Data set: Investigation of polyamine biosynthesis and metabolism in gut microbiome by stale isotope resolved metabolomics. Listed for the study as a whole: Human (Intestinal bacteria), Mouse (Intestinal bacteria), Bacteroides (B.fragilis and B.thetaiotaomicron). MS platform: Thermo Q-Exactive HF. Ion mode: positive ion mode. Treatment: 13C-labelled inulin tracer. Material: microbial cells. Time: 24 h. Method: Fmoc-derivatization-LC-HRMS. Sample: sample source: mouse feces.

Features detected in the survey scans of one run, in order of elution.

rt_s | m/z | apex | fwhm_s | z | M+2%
504 | 129.102 | 6.6e5 | 6 | - | -
505 | 130.199 | 8.8e5 | 2 | - | -
505 | 124.087 | 5.2e5 | 30 | - | -
505 | 117.074 | 1.2e6 | 3 | - | -
505 | 697.251 | 7.7e5 | 6 | - | -
505 | 352.173 | 5.5e5 | 6 | - | -
506 | 130.198 | 8.2e5 | 2 | - | -
506 | 85.065 | 9.1e5 | 14 | - | -
507 | 130.119 | 8.7e5 | 2 | - | -
507 | 89.060 | 3.7e6 | 2 | - | -
507 | 79.055 | 1.8e6 | 10 | - | -
507 | 91.039 | 1.6e6 | 3 | 1 | -
507 | 149.096 | 5.8e5 | 5 | - | -
508 | 81.070 | 2.2e6 | 7 | - | -
508 | 195.080 | 1.0e6 | 5 | 1 | -
508 | 130.121 | 7.5e5 | 5 | - | -
508 | 89.060 | 3.6e6 | 1 | 1 | -
508 | 130.154 | 2.6e6 | 13 | - | -
509 | 415.210 | 1.5e6 | 5 | 1 | -
509 | 104.071 | 8.7e5 | 3 | 1 | -
509 | 130.199 | 9.1e5 | 7 | - | -
510 | 114.091 | 2.8e6 | 1 | - | -
510 | 81.070 | 2.3e6 | 21 | 1 | -
510 | 241.085 | 8.6e5 | 5 | 1 | -
510 | 81.070 | 2.3e6 | 2 | 1 | -
510 | 132.165 | 1.3e6 | 8 | - | -
510 | 130.123 | 6.0e5 | 6 | - | -
511 | 101.096 | 1.8e6 | 10 | - | -
511 | 131.156 | 1.4e6 | 26 | 1 | -
511 | 89.060 | 3.8e6 | 17 | - | -
511 | 196.075 | 8.0e5 | 5 | - | -
512 | 105.034 | 1.4e6 | 6 | - | -
512 | 410.081 | 5.5e5 | 2 | - | -
512 | 104.050 | 2.5e6 | 4 | - | -
513 | 91.039 | 2.0e6 | 18 | - | -
513 | 187.111 | 3.3e6 | 6 | 1 | -
513 | 179.076 | 3.2e6 | 5 | - | -
513 | 573.662 | 1.8e6 | 7 | 1 | -
513 | 85.065 | 1.0e6 | 2 | - | -
513 | 179.071 | 9.1e5 | 3 | - | -
514 | 91.987 | 1.1e6 | 2 | - | -
514 | 117.046 | 7.0e5 | 2 | - | -
514 | 295.287 | 3.4e6 | 6 | - | -
514 | 394.116 | 1.8e6 | 5 | - | -
514 | 297.284 | 1.1e6 | 2 | - | -
514 | 369.943 | 8.5e5 | 1 | - | -
514 | 160.024 | 3.6e6 | 8 | - | -
514 | 401.170 | 3.3e6 | 13 | 1 | -
514 | 92.531 | 1.8e6 | 8 | - | -
514 | 179.149 | 1.5e6 | 4 | - | -
514 | 370.317 | 1.5e6 | 4 | - | -
514 | 409.087 | 1.3e6 | 6 | - | -
514 | 179.073 | 1.2e6 | 5 | - | -
514 | 574.163 | 1.2e6 | 9 | - | -
514 | 150.064 | 1.1e6 | 4 | - | -
514 | 447.346 | 8.2e5 | 9 | - | -
515 | 179.098 | 9.3e5 | 2 | - | -
515 | 338.102 | 7.2e5 | 2 | - | -
515 | 429.201 | 6.3e5 | 4 | - | -
516 | 756.275 | 1.3e6 | 7 | 1 | -
516 | 417.192 | 9.0e5 | 6 | - | -
516 | 565.674 | 1.1e6 | 3 | - | -
516 | 344.315 | 1.0e6 | 3 | - | -
516 | 152.061 | 8.7e5 | 3 | - | -
516 | 194.054 | 2.5e6 | 8 | - | -
516 | 212.107 | 2.3e6 | 6 | - | -
516 | 115.006 | 1.9e6 | 3 | - | -
516 | 177.070 | 1.4e6 | 4 | - | -
516 | 115.033 | 1.2e6 | 9 | - | -
516 | 130.119 | 8.5e5 | 2 | - | -
517 | 165.070 | 1.8e6 | 7 | - | -
517 | 194.096 | 2.8e6 | 7 | - | -
517 | 176.062 | 9.6e5 | 4 | - | -
518 | 443.217 | 7.1e5 | 3 | - | -
518 | 370.096 | 2.7e6 | 8 | - | -
518 | 115.072 | 1.6e6 | 4 | - | -
518 | 192.061 | 1.1e6 | 3 | - | -
518 | 373.303 | 1.1e6 | 6 | - | -
518 | 179.150 | 1.2e6 | 4 | - | -
518 | 91.987 | 1.1e6 | 2 | - | -
518 | 387.128 | 6.5e5 | 2 | - | -
519 | 370.319 | 1.3e6 | 3 | - | -
519 | 179.078 | 2.9e6 | 4 | - | -
519 | 294.148 | 8.2e5 | 7 | - | -
519 | 387.180 | 6.1e5 | 3 | - | -
519 | 566.175 | 5.3e5 | 3 | - | -
519 | 373.097 | 5.1e5 | 3 | - | -
520 | 369.931 | 6.8e5 | 4 | - | -
520 | 104.050 | 2.1e6 | 3 | - | -
520 | 83.086 | 7.5e5 | 55 | - | -
521 | 100.084 | 7.0e5 | 25 | - | -
521 | 91.987 | 5.7e5 | 2 | - | -
521 | 192.059 | 7.3e5 | 2 | - | -
521 | 130.154 | 2.6e6 | 6 | - | -
521 | 136.021 | 2.2e6 | 16 | - | -
521 | 761.230 | 1.6e6 | 4 | 1 | -
521 | 130.199 | 8.5e5 | 7 | - | -
521 | 607.312 | 6.0e5 | 5 | - | -
522 | 114.091 | 2.9e6 | 14 | - | -
522 | 239.070 | 2.0e6 | 5 | 1 | -
522 | 167.085 | 6.2e5 | 5 | - | -
523 | 102.128 | 2.7e6 | 28 | - | -
523 | 130.163 | 2.0e6 | 13 | - | -
523 | 130.154 | 2.5e6 | 5 | - | -
523 | 130.119 | 1.0e6 | 3 | - | -
524 | 425.206 | 8.4e5 | 7 | - | -
524 | 300.060 | 6.6e5 | 81 | - | -
524 | 125.096 | 5.2e5 | 15 | - | -
524 | 114.091 | 2.9e6 | 2 | - | -
524 | 130.122 | 7.3e5 | 7 | - | -
524 | 98.512 | 5.2e5 | 11 | - | -
525 | 149.977 | 7.1e5 | 118 | - | -
525 | 130.154 | 2.8e6 | 6 | - | -
525 | 85.065 | 1.0e6 | 34 | - | -
525 | 130.199 | 9.3e5 | 5 | - | -
525 | 127.112 | 7.8e5 | 87 | - | -
525 | 109.101 | 6.6e5 | 40 | 1 | -
525 | 151.148 | 5.5e5 | 7 | - | -
526 | 136.021 | 1.8e6 | 2 | - | -
527 | 195.138 | 1.6e6 | 7 | - | -
527 | 101.096 | 1.4e6 | 4 | - | -
527 | 271.263 | 5.5e5 | 70 | - | -
528 | 130.119 | 9.1e5 | 2 | - | -
528 | 136.021 | 1.8e6 | 5 | - | -
528 | 445.212 | 1.2e6 | 7 | - | -
528 | 373.129 | 1.6e6 | 6 | 1 | -
528 | 133.032 | 1.4e6 | 6 | - | -
529 | 130.119 | 9.6e5 | 7 | - | -
529 | 97.065 | 5.6e5 | 24 | - | -
530 | 80.050 | 1.4e6 | 14 | - | -
530 | 101.096 | 1.4e6 | 5 | - | -
530 | 130.200 | 7.3e5 | 3 | - | -
530 | 88.113 | 2.5e6 | 5 | - | -
530 | 91.039 | 1.5e6 | 3 | - | -
530 | 394.107 | 1.1e6 | 4 | 1 | -
530 | 114.092 | 2.9e6 | 6 | - | -
530 | 271.078 | 1.1e6 | 5 | 1 | -
531 | 89.060 | 3.4e6 | 5 | - | -
531 | 118.086 | 7.9e5 | 5 | - | -
531 | 113.096 | 5.7e5 | 47 | - | -
532 | 139.112 | 1.5e6 | 10 | - | -
532 | 137.060 | 6.6e5 | 100 | - | -
532 | 136.021 | 1.8e6 | 3 | - | -
533 | 130.154 | 2.8e6 | 8 | - | -
534 | 115.039 | 2.9e6 | 10 | - | -
534 | 281.138 | 2.6e6 | 7 | - | -
534 | 446.253 | 1.2e6 | 5 | 1 | -
534 | 114.091 | 2.9e6 | 3 | - | -
534 | 104.071 | 2.6e6 | 2 | - | -
534 | 135.080 | 1.8e6 | 7 | - | -
534 | 80.050 | 1.5e6 | 5 | - | -
534 | 397.200 | 9.2e5 | 6 | - | -
534 | 87.081 | 8.3e5 | 121 | - | -
534 | 846.440 | 5.4e5 | 5 | 1 | -
534 | 851.396 | 5.1e5 | 4 | 1 | -
534 | 116.071 | 3.5e6 | 2 | - | -
534 | 102.128 | 2.6e6 | 8 | - | -
534 | 88.113 | 2.6e6 | 3 | - | -
534 | 295.117 | 8.6e5 | 7 | - | -
534 | 454.170 | 6.4e5 | 7 | - | -
535 | 89.060 | 3.6e6 | 5 | - | -
535 | 91.039 | 1.6e6 | 5 | - | -
535 | 285.334 | 7.3e5 | 9 | - | -
535 | 130.122 | 6.4e5 | 11 | - | -
536 | 453.167 | 2.1e6 | 6 | - | -
536 | 451.222 | 1.1e6 | 6 | 1 | -
537 | 114.091 | 2.7e6 | 1 | - | -
537 | 178.077 | 1.7e6 | 7 | - | -
537 | 296.164 | 1.0e6 | 6 | 1 | -
537 | 284.331 | 3.3e6 | 9 | - | -
537 | 357.180 | 2.8e6 | 7 | 1 | 3
537 | 378.110 | 1.1e6 | 7 | - | -
537 | 130.199 | 1.1e6 | 9 | - | -
537 | 98.060 | 1.0e6 | 7 | - | -
538 | 114.091 | 2.9e6 | 2 | - | -
538 | 371.196 | 1.9e6 | 7 | 1 | 4
538 | 349.123 | 7.4e5 | 6 | 1 | -
538 | 101.096 | 1.5e6 | 7 | - | -
538 | 337.200 | 6.7e5 | 7 | - | -
539 | 348.120 | 3.1e6 | 7 | - | -
539 | 102.128 | 2.6e6 | 6 | - | -
540 | 89.060 | 3.6e6 | 4 | - | -
540 | 130.154 | 3.1e6 | 8 | - | -
540 | 385.212 | 7.2e5 | 8 | 1 | -
541 | 88.113 | 2.6e6 | 9 | - | -
541 | 130.120 | 1.1e6 | 2 | - | -
542 | 130.154 | 2.8e6 | 8 | - | -
543 | 89.060 | 3.8e6 | 7 | - | -
543 | 183.080 | 3.1e6 | 8 | - | -
543 | 101.096 | 1.4e6 | 3 | - | -
543 | 135.117 | 1.0e6 | 105 | - | -
543 | 80.050 | 1.5e6 | 10 | - | -
544 | 114.091 | 2.9e6 | 5 | - | -
544 | 118.065 | 1.3e6 | 13 | - | -
544 | 130.119 | 1.1e6 | 2 | - | -
544 | 124.087 | 5.9e5 | 28 | - | -
544 | 392.110 | 3.2e6 | 9 | 1 | 3
544 | 427.165 | 2.2e6 | 5 | 1 | 3
544 | 129.127 | 2.2e6 | 9 | - | -
544 | 184.084 | 6.1e5 | 6 | - | -
